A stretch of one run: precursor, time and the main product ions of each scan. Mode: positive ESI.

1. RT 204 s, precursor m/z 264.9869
264.9859 100
250.0106 6
235.0906 7
210.0181 84
209.9827 6
192.0181 6
182.0350 18
164.9056 6
164.0357 19
163.9981 7
152.0416 8
125.9959 6
122.0058 12
120.0281 17
109.0035 12
107.9994 7
96.0006 16
86.0249 7

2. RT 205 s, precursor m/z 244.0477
234.0174 36
227.0488 23
217.9830 43
204.8686 42
198.0857 45
198.0621 98
197.0434 60
172.0338 38
171.0270 40
154.0065 100
141.0026 34
134.0063 49
122.9294 40
113.0124 75
109.9743 57
103.0077 36
98.0142 89
86.0598 68

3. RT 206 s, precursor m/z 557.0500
518.0373 7
489.7799 7
361.0355 12
360.0332 100
337.0034 6
296.0412 7
295.0329 37
281.0275 7
277.0150 8
245.0044 18
229.0529 13
215.0456 7
170.0448 7
154.9999 7
154.0553 14
120.0279 15
98.0144 8
86.0568 7

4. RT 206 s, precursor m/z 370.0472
345.0757 7
340.8072 7
300.9969 56
274.0148 14
273.0139 100
269.0217 9
258.9175 6
229.0537 52
205.9653 45
198.9337 9
183.0763 14
177.9822 34
168.0412 8
162.9219 7
160.9815 10
159.9786 38
132.0511 6
86.0557 15

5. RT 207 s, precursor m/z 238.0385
238.0395 100
221.0624 4
192.0621 4
179.0450 27
178.0439 94
150.0556 10
148.0120 9
144.9728 5
137.0362 6
136.0511 14
121.0361 10
119.9987 5
119.0343 12
109.0117 5
91.0148 4
81.9229 4
79.0204 5
74.9000 4

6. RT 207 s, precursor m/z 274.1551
274.1517 100
228.0341 21
227.0210 5
215.9902 5
206.9923 5
203.9734 5
200.0555 9
188.0532 4
184.0351 5
181.0809 5
167.8838 4
149.9895 12
149.9444 8
131.0310 4
111.0120 5
102.0464 5
88.0334 9
76.9743 5

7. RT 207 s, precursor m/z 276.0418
274.1553 43
234.0219 6
232.0366 7
230.0497 11
228.0593 22
227.0260 5
182.0678 5
166.0125 20
149.9927 100
132.9661 7
132.0425 7
127.0556 18
121.0265 5
120.0265 17
104.0082 26
99.9774 5
91.0139 8
88.0429 5

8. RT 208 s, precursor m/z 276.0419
274.1524 33
229.0684 3
228.0617 28
221.0606 4
182.9163 3
151.9907 4
150.9938 4
149.9914 100
132.9735 13
127.0565 9
120.0127 8
117.0171 3
114.9154 3
106.0396 4
104.0062 41
102.0089 8
86.0609 4
74.9915 3

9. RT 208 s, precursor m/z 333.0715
333.0671 10
323.0005 7
291.0154 4
285.0334 5
271.9794 4
254.0482 4
236.0470 7
235.0498 12
234.0462 100
201.7680 4
188.0622 16
178.0070 4
174.0535 7
149.0015 4
132.0165 6
119.0214 6
89.8862 5
86.0580 7

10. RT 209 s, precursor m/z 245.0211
245.0228 100
238.9280 12
227.0971 10
222.0235 17
208.0523 10
201.0499 11
197.0412 12
189.9884 12
166.9770 13
154.0029 26
133.0015 15
132.0498 18
120.0296 59
118.0339 13
113.0433 12
103.0054 11
98.0062 19
86.0582 20

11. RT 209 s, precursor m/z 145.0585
145.0584 100
143.0055 2
126.9840 3
121.9637 3
109.0528 4
107.0430 2
103.9786 2
103.0298 17
101.0144 3
98.9948 2
97.0211 2
91.9809 2
90.0222 3
89.0206 47
87.0054 3
83.0489 3
83.0131 9
75.0094 7

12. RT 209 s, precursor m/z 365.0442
365.0450 100
363.0601 5
363.0038 5
330.9529 2
311.0362 2
278.0041 2
266.9918 2
266.0195 17
252.0006 4
247.0584 2
241.9754 8
230.0541 2
196.0459 2
182.9864 2
152.9787 2
149.0159 2
148.0104 10
119.9914 3

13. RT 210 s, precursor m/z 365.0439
365.0432 100
363.0055 6
359.0356 2
304.9871 2
300.9850 2
266.0189 11
252.0072 6
248.0225 2
241.9754 3
211.0508 2
189.9634 2
162.0299 2
149.0099 2
148.0093 8
130.9910 2
120.0292 4
86.0596 5
84.0051 3

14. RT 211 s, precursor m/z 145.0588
145.0594 100
129.9488 7
128.9746 10
123.9526 4
121.9677 8
121.9117 6
112.9810 6
104.0329 9
103.0301 19
101.0203 11
89.0204 66
87.0060 6
86.0507 6
84.9242 8
83.0159 7
75.0097 4

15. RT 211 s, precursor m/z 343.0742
335.0080 39
317.0432 10
267.9607 13
241.1300 27
240.1266 100
239.9742 11
236.9350 10
221.9676 11
198.0619 35
184.0519 18
171.0156 10
156.0097 13
132.0449 17
130.0074 9
119.0311 9
118.0349 48
116.0211 12
86.0571 76

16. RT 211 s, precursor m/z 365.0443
365.0486 100
361.0718 8
337.0651 15
321.0798 7
320.9438 8
298.9609 14
266.0276 14
252.0103 12
226.9780 8
210.0031 9
203.0107 8
166.0028 11
159.9933 8
158.9516 8
133.9944 7
110.0172 8
108.0228 8
93.9764 7

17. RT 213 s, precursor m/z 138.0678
138.0657 100
122.0504 6
121.0482 20
121.0242 13
111.0382 6
110.0509 33
109.9497 5
109.0263 12
108.0312 12
101.8803 5
96.0414 20
95.0251 8
94.0166 5
93.0287 12
91.9879 8
82.0297 26
81.0329 7
79.0156 4

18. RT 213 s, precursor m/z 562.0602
555.0771 31
500.5318 37
486.0590 76
405.0313 36
344.0325 100
342.0284 38
318.0461 31
296.0421 35
252.0303 25
249.0545 25
245.0284 29
229.0513 37
227.0046 63
217.0374 77
199.0194 55
120.0313 29
118.0350 41
84.0088 43

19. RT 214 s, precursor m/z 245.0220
245.0208 100
229.0284 12
217.0373 24
205.0411 10
180.0600 9
177.9999 13
173.9800 8
172.0340 8
161.9623 11
154.0215 14
153.9962 10
134.9992 12
130.0119 9
125.0180 6
120.0277 45
98.0193 17
86.0609 9

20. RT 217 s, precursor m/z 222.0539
222.0529 93
210.9860 9
206.9481 9
195.8545 8
177.0744 21
176.9666 6
176.0676 100
162.0520 10
161.0512 7
161.0261 8
159.8893 6
137.9199 6
122.0599 12
121.0356 33
119.0319 11
116.8861 10
84.9941 9
84.9361 6

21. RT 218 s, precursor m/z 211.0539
211.0531 100
184.0774 3
183.0663 8
167.0965 1
166.0509 1
155.9931 2
155.0153 2
154.0056 3
152.0026 1
140.9150 1
138.0670 3
127.0361 2
114.0429 3
110.0128 2
100.0570 2
98.0173 3
87.0649 1
86.0602 12

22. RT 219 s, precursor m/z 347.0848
305.9809 10
303.7083 15
302.3305 10
252.0469 9
229.0581 13
225.9943 10
223.0023 10
201.0823 17
200.0779 100
189.0635 10
187.0937 11
184.9895 9
156.0143 9
154.0830 13
120.0270 19
98.0497 12
86.0572 13
84.9216 11

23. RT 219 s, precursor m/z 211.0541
211.0531 100
204.7823 2
196.0113 2
185.0797 2
183.0680 12
168.0920 2
165.0683 3
160.9786 2
158.0056 2
156.0134 3
155.0854 3
154.0121 6
138.0658 2
136.9981 2
134.9981 2
114.0440 4
98.0176 11
86.0585 16

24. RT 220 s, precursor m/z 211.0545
211.0553 100
195.0893 2
183.0711 7
167.0811 2
154.0073 5
151.0851 4
149.0757 3
140.9191 3
138.0714 3
137.0063 2
125.9338 2
122.0552 3
114.0423 6
109.0538 3
97.0428 2
96.0357 2
86.0592 23
86.0366 2

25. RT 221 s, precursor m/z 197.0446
197.0451 100
171.0731 3
169.0639 13
169.0029 2
166.9888 1
154.0066 5
153.0752 2
153.0250 3
152.0611 1
147.0601 3
141.0782 3
139.0178 2
128.9946 1
124.0596 4
115.9129 2
113.0229 2
110.0541 3
98.0180 9

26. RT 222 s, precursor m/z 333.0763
333.0750 11
286.9818 6
285.0666 7
268.9942 8
257.9025 7
234.0510 7
233.0015 9
221.0437 8
220.0416 100
205.0151 9
189.0641 7
187.9920 7
186.0663 10
174.0558 38
140.0102 7
125.9717 7
119.0250 12
86.0595 6

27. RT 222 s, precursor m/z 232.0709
232.0702 100
228.9367 14
217.0103 10
210.8643 11
197.0481 7
187.0488 9
186.0740 8
178.0100 16
167.8870 10
152.9579 9
143.9317 5
127.0412 11
126.0447 13
121.0282 12
119.0351 22
91.0146 23
86.0653 10

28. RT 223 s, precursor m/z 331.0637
286.0730 7
285.0830 20
212.9341 6
205.0111 57
188.9921 16
187.9915 100
187.0083 7
185.0871 5
160.0275 11
159.0242 50
148.9987 12
145.9992 24
132.0260 10
130.0093 11
127.0573 5
115.0047 9
98.9387 7
81.0371 6

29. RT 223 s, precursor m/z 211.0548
211.0555 100
185.0882 2
184.9358 1
183.0684 6
169.9789 2
168.0682 2
166.9896 3
165.0501 1
155.0985 1
155.0130 2
154.0058 2
138.0683 5
127.0339 2
114.0434 4
99.0498 2
98.0162 5
87.0597 4
86.0610 21

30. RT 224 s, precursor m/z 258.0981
240.0920 12
233.9427 4
231.9283 4
221.0908 4
221.0719 5
219.0167 4
212.0933 4
204.9722 5
169.9965 5
154.0052 4
147.0487 4
132.0457 100
127.0585 36
107.0054 5
104.9796 4
99.0355 6
87.0653 8
86.0603 100

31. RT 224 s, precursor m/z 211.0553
211.0554 100
198.0038 4
194.0450 2
184.0667 2
183.0709 4
178.0227 2
169.9743 2
168.8474 2
166.0684 2
154.0121 5
138.0695 2
125.9358 2
114.0413 4
98.0174 6
97.9511 3
88.9182 2
86.0607 20
84.9232 2

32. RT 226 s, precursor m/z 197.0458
197.0466 100
186.0286 3
169.0661 5
156.8980 3
155.0148 2
154.0075 17
150.0038 3
141.0803 4
127.0369 4
125.9925 2
124.0586 6
123.0356 7
109.0551 2
98.0190 12
90.9070 3
83.0092 3

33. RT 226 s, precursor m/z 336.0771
309.2641 5
294.0147 4
290.0990 5
189.9845 3
183.0061 20
182.0046 94
164.9839 30
155.0719 4
146.9799 6
137.0771 4
137.0419 3
137.0190 8
136.0190 100
134.8917 4
122.9920 7
119.0033 13
95.0554 4
85.0656 16

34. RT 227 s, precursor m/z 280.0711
280.0707 100
273.9431 11
270.9879 9
237.0467 8
236.8976 7
233.9858 9
233.0374 7
223.0010 9
165.0228 7
158.9994 11
150.9892 14
97.0631 10
95.0396 11
91.0134 11
86.0610 7

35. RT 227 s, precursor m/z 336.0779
334.0668 5
293.0003 5
290.0924 4
274.0488 9
226.0263 4
207.9828 5
197.0678 4
183.0095 8
182.0048 100
164.9821 22
155.0797 7
146.9834 12
137.0447 4
137.0189 7
136.0190 62
122.9933 16
95.0454 5
85.0626 6

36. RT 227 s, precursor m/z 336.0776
331.9303 9
330.9721 9
324.0348 9
312.9777 8
277.0592 9
249.0718 12
246.9572 8
222.9273 9
214.9531 8
207.0200 10
197.0459 10
191.0866 11
182.0055 63
167.0155 9
155.0750 10
146.9606 8
136.0189 100
86.0567 9

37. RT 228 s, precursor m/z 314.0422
314.0380 100
312.2026 6
311.9941 14
305.0428 6
288.9810 7
270.9309 6
261.0094 6
241.0935 6
223.9989 6
218.0197 6
189.9855 6
187.9913 15
174.9525 7
173.9715 7
167.9462 6
123.0788 6
118.0180 7
92.0187 7

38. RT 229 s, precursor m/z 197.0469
197.0469 100
174.9180 4
174.9015 3
169.0661 14
155.0244 4
154.0090 9
144.9610 5
141.0847 3
127.0318 2
124.9400 4
124.0588 11
113.0185 3
112.0228 2
100.0333 3
99.9916 3
98.0196 4
97.9743 3
96.0414 3

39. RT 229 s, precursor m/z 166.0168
166.0207 9
160.9424 11
143.9421 8
137.0535 13
137.0139 7
133.9986 9
130.9945 7
128.9697 8
126.9945 11
124.0321 16
121.0323 22
120.0306 100
119.0193 6
107.0416 7
102.9273 10
94.0307 15
86.9765 13
84.9233 38

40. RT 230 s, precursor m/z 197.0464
197.0475 100
180.8763 3
180.0306 4
169.0702 9
154.0097 21
141.0781 4
141.0650 4
138.9429 3
134.9312 5
126.9974 3
124.0592 6
118.9849 6
110.9310 5
110.0057 5
109.0173 5
100.0338 13
98.0205 7
97.9479 5

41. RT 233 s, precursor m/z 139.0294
139.0291 100
109.8994 5
109.0317 17
105.0252 8
78.9856 5

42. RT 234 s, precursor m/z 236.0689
236.0668 70
211.0420 5
208.0571 5
191.0853 14
190.0803 100
176.9475 4
166.0134 4
164.9902 5
162.0350 7
135.0422 4
134.0406 12
130.0148 4
123.9570 4
122.0430 9
121.0391 51
114.9902 5
106.0209 6
99.0377 4

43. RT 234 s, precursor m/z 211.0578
211.0576 100
200.9923 2
195.0596 2
184.0762 2
183.0696 4
182.0556 2
166.9392 2
155.0882 3
154.0118 8
142.0190 2
139.0711 2
138.0745 6
123.0467 2
122.0382 2
114.0425 7
98.0190 3
86.0605 19
84.9251 3

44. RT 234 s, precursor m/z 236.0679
236.0651 86
224.0615 5
207.0317 4
193.8977 5
191.0848 12
191.0403 5
190.0815 100
148.0520 18
147.0417 7
146.0377 6
134.0419 27
133.0293 4
132.0297 4
131.9570 4
122.0418 9
121.0393 57
120.0305 7
110.0249 4

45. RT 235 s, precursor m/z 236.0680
236.0695 42
207.9521 4
191.0863 20
190.0810 100
187.9205 4
162.0556 6
160.0526 6
150.8340 4
148.0529 6
136.0609 5
134.0397 10
123.0529 5
121.0399 20
120.0306 6
116.9404 5
106.0222 4
96.0022 6
79.0246 5

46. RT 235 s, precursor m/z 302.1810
302.1853 100
285.1834 3
267.0663 3
261.0216 7
258.9024 3
256.0168 3
228.0802 5
218.8327 4
212.0816 4
205.9513 4
190.9390 5
172.8506 3
149.9987 3
126.9854 4
114.0439 3
112.8752 5
106.0425 7
88.0390 16

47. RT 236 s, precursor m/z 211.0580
211.0589 100
195.0016 1
194.0356 2
193.8898 2
184.0761 1
183.0759 6
175.0561 2
154.0071 3
150.0525 2
139.0708 1
138.9495 3
138.0713 7
132.9238 2
127.0402 2
99.0233 1
98.0205 4
97.0353 2
86.0615 20

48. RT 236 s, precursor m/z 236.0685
236.0721 28
217.0242 13
214.9449 12
193.8932 20
191.0860 19
190.0814 100
184.8495 15
183.0790 13
178.0512 12
176.9090 12
161.9204 13
160.0490 15
148.0493 20
134.0404 26
128.9383 13
126.9886 13
122.0437 22
121.0385 20

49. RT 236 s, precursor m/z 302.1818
302.1830 100
296.0502 10
293.0717 8
285.1790 7
284.1793 10
271.0316 6
265.0740 6
260.7643 8
214.0242 6
200.9406 8
194.8890 6
183.9977 7
171.0467 6
155.0765 5
141.0483 10
136.0245 9
112.9522 7
84.0480 8

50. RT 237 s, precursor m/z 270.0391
270.0402 64
249.0236 16
225.0540 17
224.0510 100
215.0032 14
211.0586 20
209.0398 28
169.9840 17
134.0426 29
132.0259 33
131.0164 21
130.0164 14
122.0450 14
121.0392 43
117.0263 15
108.0443 14
103.0133 17
83.0512 14

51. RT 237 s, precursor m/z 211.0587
211.0587 100
197.9570 2
195.0057 3
194.0427 3
183.0802 7
183.0493 2
166.9931 2
155.0907 3
154.0108 5
139.0725 2
138.0725 3
137.9915 2
127.9616 2
114.0483 3
110.0373 2
98.0211 6
97.0559 2
86.0618 11

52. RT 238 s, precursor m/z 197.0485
197.0484 100
181.0305 4
169.0654 15
167.0018 5
154.0148 3
150.0009 2
141.0840 7
125.0719 3
124.0603 9
116.9455 2
115.9031 2
111.0449 4
100.0407 3
98.0194 11
96.0137 3

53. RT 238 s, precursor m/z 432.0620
416.0553 3
415.0482 10
314.9868 3
299.9908 10
281.0248 15
221.9277 3
179.0148 3
153.0038 3
147.0102 3
136.0282 9
135.0248 37
129.0016 5
120.0406 7
120.0244 3
119.0366 100
110.9943 7
107.0417 12
91.0153 5

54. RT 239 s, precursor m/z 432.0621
415.0539 11
407.9670 6
362.8789 6
337.9798 5
281.0237 15
233.0113 5
232.9815 9
204.0010 7
159.0218 5
135.0258 37
133.0092 9
129.0046 7
120.0396 12
119.0372 100
111.0018 6
107.0423 20
91.0010 5
87.0082 7

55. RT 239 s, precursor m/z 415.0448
413.0287 8
371.8311 6
317.9292 6
269.9377 7
266.0102 7
243.9731 6
235.9840 6
208.0564 7
183.0789 6
176.9516 6
175.9512 11
156.9236 6
135.0276 23
124.9440 6
120.0377 10
119.0370 100
116.0231 7
110.9993 6

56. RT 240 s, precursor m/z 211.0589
211.0598 100
206.9377 2
199.9040 2
184.9981 2
183.0777 8
166.0438 2
155.0903 5
154.0103 12
153.0085 2
138.0705 7
115.9167 2
114.0436 2
110.0214 3
98.0201 8
87.0654 2
86.0609 6
86.0144 2
84.9254 2

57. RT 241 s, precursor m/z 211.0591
211.0593 100
184.0752 4
183.0757 6
168.0711 4
166.0709 2
165.0710 2
164.9234 3
155.1006 3
155.0177 3
154.0131 10
139.0748 4
138.0726 8
127.0306 2
114.0481 3
98.0187 13
87.0630 2
86.0622 19
84.9251 2

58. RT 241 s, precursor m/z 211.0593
211.0588 100
198.9863 3
194.0379 2
193.0211 3
192.9982 4
186.8978 2
186.0208 2
183.0771 6
164.0417 2
154.0137 10
153.0029 2
138.0711 9
128.9438 2
114.0448 2
98.0202 5
94.9432 2
87.0655 2
86.0619 21

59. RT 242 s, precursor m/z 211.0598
211.0605 100
193.9519 2
184.0855 2
184.0659 2
183.0747 10
171.0007 2
166.0563 2
158.9394 2
155.0934 2
155.0192 2
154.0107 3
138.0726 9
134.8843 1
114.0303 2
100.0362 3
98.0223 6
97.0242 1
86.0609 13

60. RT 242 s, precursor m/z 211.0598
211.0599 100
197.9950 2
194.0470 2
192.0810 2
185.0880 2
183.0754 5
157.0672 2
155.0148 3
154.0119 5
150.8757 2
138.0741 8
137.0150 2
115.0484 3
114.0440 2
99.0153 2
98.0204 11
87.0671 2
86.0620 8

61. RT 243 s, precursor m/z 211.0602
211.0612 100
194.0436 2
183.0798 7
176.9116 2
175.9557 2
155.0945 6
155.0201 3
154.0125 5
153.0048 2
139.0759 2
139.0467 2
138.0840 2
138.0651 2
126.0583 2
114.0454 7
98.0206 2
93.0299 2
86.0624 13

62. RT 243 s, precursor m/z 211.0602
211.0599 100
206.9039 1
195.0002 2
186.9405 2
183.0756 7
179.0252 2
147.0213 1
146.9385 1
143.9464 1
139.0742 2
138.0681 4
130.9517 2
115.9090 1
99.0568 1
98.0208 6
86.0613 12
84.9280 2
74.9452 2

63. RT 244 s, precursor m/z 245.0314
245.0307 100
226.0944 8
222.9294 8
220.8502 11
210.1015 9
210.0366 10
203.0557 11
188.9732 16
181.0268 19
172.0584 7
154.0146 51
153.0009 16
141.0053 9
136.0119 8
121.0320 12
120.0351 19
113.0316 11
84.0479 8

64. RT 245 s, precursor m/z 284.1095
284.1085 6
280.8904 4
272.1945 5
245.0314 10
237.9081 7
223.9186 4
168.0153 5
153.0661 4
151.0504 5
135.0630 26
132.0487 100
117.9104 4
98.9418 5
93.0360 8
87.0622 6
86.1169 5
86.0627 56
83.0534 5

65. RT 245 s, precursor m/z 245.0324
245.0302 100
242.9988 8
231.0034 12
217.0499 9
216.0436 8
215.9357 8
192.9272 5
186.8551 12
182.9481 9
156.0129 9
154.0152 13
145.0146 12
137.0602 11
120.0352 35
113.0259 8

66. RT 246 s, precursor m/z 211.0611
211.0618 100
208.0385 2
187.8667 3
186.9645 3
183.0777 6
181.0560 3
155.0929 3
154.0144 7
140.0868 2
138.0718 6
137.0163 2
130.9502 2
125.0224 2
98.0211 6
88.9104 2
87.0655 2
86.0629 12
82.0046 3

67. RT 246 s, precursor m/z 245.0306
245.0325 100
223.9992 9
214.0616 9
212.0563 15
209.0161 9
200.0552 7
198.0521 7
186.0181 9
162.0224 12
160.9774 9
154.0145 9
153.0022 7
139.0372 10
125.0217 8
124.0355 19
120.0347 45
118.0140 7
86.0598 11

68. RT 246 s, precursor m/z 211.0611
211.0618 100
201.0055 4
196.0096 3
185.0885 2
183.0780 17
175.0205 2
166.9750 3
155.0941 2
155.0275 2
154.0213 3
138.0749 7
136.9955 3
122.0193 2
99.0160 2
98.0204 11
87.0648 3
86.0634 18
84.9266 5

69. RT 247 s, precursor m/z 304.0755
302.1900 16
262.0120 8
256.0961 35
210.0015 12
205.9294 8
189.8792 9
171.8549 9
157.0532 12
149.9993 100
136.0215 10
132.9779 14
132.8301 10
120.0084 8
105.0119 10
104.0122 23
102.0131 14
96.9470 9
86.0602 11

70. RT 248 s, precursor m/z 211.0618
211.0618 100
198.9653 2
186.9377 2
183.0781 14
171.1073 2
166.9954 2
165.0797 2
158.9530 2
155.0928 3
154.0088 6
138.0714 5
135.0657 2
126.0776 2
111.9844 2
98.0222 15
87.0661 1
86.0631 12
80.0269 3

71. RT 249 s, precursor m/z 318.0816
300.0778 10
296.9815 10
294.9526 10
257.0289 13
257.0095 10
253.9957 12
217.9601 10
211.0598 12
199.9963 11
197.0522 10
167.0279 20
166.0196 84
149.0005 11
135.0634 11
122.0324 11
121.0381 12
120.0339 100
116.0268 9

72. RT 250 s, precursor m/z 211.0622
211.0624 100
209.0526 2
195.9986 2
193.0263 2
183.0806 4
169.0269 2
165.0646 2
158.9620 2
155.0919 2
150.0777 2
139.0782 2
137.0495 2
125.9363 2
114.0486 6
98.0220 7
97.0272 2
86.0626 13
82.0345 1

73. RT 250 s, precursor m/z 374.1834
374.1816 84
348.3770 5
332.0895 3
306.0230 3
290.9531 3
256.1364 10
255.1322 100
248.9969 5
218.9180 4
203.8764 3
181.9765 3
167.0160 5
155.9990 3
147.0218 4
120.0332 3
110.0288 3
86.0561 3
81.0370 3

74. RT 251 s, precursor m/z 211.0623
211.0623 100
187.0012 1
185.0948 2
183.0778 3
168.9988 2
166.0454 2
155.0962 5
155.0220 2
153.0014 3
152.9280 1
139.0580 2
138.0727 5
123.0408 2
109.0574 2
98.0227 8
95.0210 2
86.0631 16
84.9289 2

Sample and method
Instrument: maXis
Study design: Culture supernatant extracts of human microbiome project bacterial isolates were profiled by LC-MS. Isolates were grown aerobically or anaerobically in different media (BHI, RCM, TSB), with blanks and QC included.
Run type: blank
Method: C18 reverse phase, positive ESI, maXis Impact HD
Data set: HMP cultures full set
